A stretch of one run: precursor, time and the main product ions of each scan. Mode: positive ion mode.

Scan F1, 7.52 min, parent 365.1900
{279.1039, 1565};
{281.1196, 2756};
{283.1347, 1245};
{299.1295, 3235};
{301.1456, 10000};
{319.1559, 7441};
{320.1597, 370};
{324.1628, 396};
{337.1653, 408};
{347.2924, 462}

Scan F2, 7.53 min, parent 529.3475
{80.9478, 302};
{156.8478, 243};
{231.0968, 1216};
{249.1062, 476};
{340.0702, 266};
{358.8285, 244};
{361.2321, 10000};
{362.2351, 368};
{464.0651, 256};
{529.3445, 1232}

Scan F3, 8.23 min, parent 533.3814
{100.0251, 227};
{149.8287, 207};
{165.9608, 230};
{189.0055, 249};
{236.2772, 242};
{253.1407, 6992};
{255.1564, 10000};
{256.1590, 442};
{491.3107, 271};
{533.3810, 1061}

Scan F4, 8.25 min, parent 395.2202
{116.9718, 4041};
{158.9950, 2825};
{173.0108, 5518};
{174.9901, 6089};
{177.0055, 4041};
{187.0257, 2673};
{189.0053, 6880};
{313.1657, 3584};
{331.1777, 10000};
{349.1893, 6143}

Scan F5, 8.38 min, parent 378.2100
{67.0546, 448};
{72.9375, 469};
{81.0702, 652};
{333.1499, 1393};
{334.1537, 486};
{335.1658, 5532};
{337.1823, 8447};
{338.1846, 775};
{353.1761, 439};
{355.1927, 10000}

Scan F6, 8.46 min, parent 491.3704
{120.9339, 515};
{201.8405, 442};
{211.1301, 10000};
{239.1618, 5142};
{275.1965, 534};
{303.2268, 552};
{491.3690, 9385}

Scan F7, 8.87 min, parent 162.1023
{93.0700, 584};
{107.0856, 1052};
{111.0892, 488};
{111.9684, 523};
{121.1008, 1840};
{133.1014, 872};
{162.1019, 10000}

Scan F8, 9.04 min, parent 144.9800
{62.9294, 1936};
{103.9555, 1005};
{120.9644, 354};
{121.9660, 10000};
{122.9640, 201};
{144.9820, 407}

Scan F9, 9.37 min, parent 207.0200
{115.9639, 10000};
{116.0521, 206};
{124.0866, 235};
{133.9744, 3638};
{148.0867, 355};
{156.9906, 239};
{165.1132, 1026};
{165.9908, 947};
{184.0009, 893}

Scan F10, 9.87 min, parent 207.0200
{115.9639, 10000};
{116.9717, 529};
{133.9744, 4355};
{156.9906, 423};
{165.9906, 856};
{184.0015, 1075}

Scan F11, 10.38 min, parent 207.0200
{115.9639, 10000};
{116.9718, 207};
{133.9744, 3716};
{156.9903, 232};
{165.9907, 564};
{184.0010, 1332}

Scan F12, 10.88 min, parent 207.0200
{115.9639, 10000};
{116.9718, 204};
{133.9745, 3684};
{156.9908, 684};
{165.9909, 726};
{184.0013, 1241}

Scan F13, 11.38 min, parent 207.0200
{115.9639, 10000};
{116.9718, 521};
{133.9744, 4092};
{156.9904, 504};
{165.9910, 662};
{184.0018, 1350}

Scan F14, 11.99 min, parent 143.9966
{56.9652, 1632};
{62.9294, 1667};
{70.0128, 1208};
{79.0180, 10000};
{84.9597, 9116};
{88.0231, 6631};
{102.9701, 2156};
{120.9648, 2084};
{121.9660, 7915};
{122.0191, 3889}

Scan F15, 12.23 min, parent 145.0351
{62.9294, 674};
{84.9598, 1301};
{97.0076, 1022};
{102.9702, 324};
{103.9552, 322};
{121.9661, 3325};
{122.0191, 10000}

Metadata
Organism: Homo sapiens
MS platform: Q Exactive
Sampling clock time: 5:20
Time: Visit1
Clinical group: sleep deprivation
Material: blood plasma
Method: C18 positive mode Q Exactive
Extract: methanol-water (4:1)
Project: ONR Primary - Human-Plasma
